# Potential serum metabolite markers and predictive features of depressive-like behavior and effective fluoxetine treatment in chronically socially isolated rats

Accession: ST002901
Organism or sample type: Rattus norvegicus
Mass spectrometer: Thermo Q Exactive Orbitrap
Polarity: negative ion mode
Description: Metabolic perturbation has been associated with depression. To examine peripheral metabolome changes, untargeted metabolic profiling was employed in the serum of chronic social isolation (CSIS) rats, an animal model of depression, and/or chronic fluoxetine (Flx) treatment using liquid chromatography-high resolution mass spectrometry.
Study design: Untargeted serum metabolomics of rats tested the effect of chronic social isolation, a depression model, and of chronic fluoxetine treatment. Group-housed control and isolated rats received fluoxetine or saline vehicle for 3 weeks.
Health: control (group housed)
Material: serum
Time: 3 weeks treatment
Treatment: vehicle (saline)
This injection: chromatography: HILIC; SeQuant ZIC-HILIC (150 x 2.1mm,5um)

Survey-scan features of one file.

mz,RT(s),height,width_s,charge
145.052,1619,3.6e4,83,-
163.909,1619,2.4e4,250,-
168.888,1619,1.7e4,133,-
183.899,1619,1.1e4,139,-
206.790,1619,8.5e3,33,-
122.896,1622,7.3e4,160,-
89.002,1622,3.2e4,13,-
186.898,1622,3.0e4,123,-
66.010,1626,7.4e4,26,-
91.003,1626,2.4e4,40,-
92.035,1629,5.8e5,23,-
129.057,1629,2.5e5,30,-
132.869,1629,2.0e5,23,-
166.834,1629,6.3e4,159,-
171.948,1629,1.5e4,228,-
162.835,1629,9.5e3,43,-
146.984,1632,5.9e4,303,-
89.034,1632,3.9e4,56,-
148.981,1632,1.9e4,243,-
165.838,1632,1.8e4,113,-
162.847,1632,1.2e4,63,-
142.870,1632,8.8e3,130,-
126.937,1635,2.8e5,151,-
89.016,1635,3.8e4,40,-
160.837,1635,1.2e4,50,-
288.766,1635,8.0e3,83,-
162.833,1642,1.3e4,86,-
162.847,1642,1.3e4,77,-
160.850,1642,1.1e4,26,-
317.830,1642,9.5e3,63,-
89.042,1642,8.1e3,23,-
61.988,1645,5.5e5,17,-
126.937,1645,2.7e5,13,-
119.948,1645,9.8e4,63,-
66.010,1645,8.2e4,23,-
161.844,1645,5.4e4,159,-
89.003,1645,4.5e4,36,-
157.884,1645,1.8e4,126,-
315.833,1645,1.4e4,76,-
89.035,1649,3.1e4,26,-
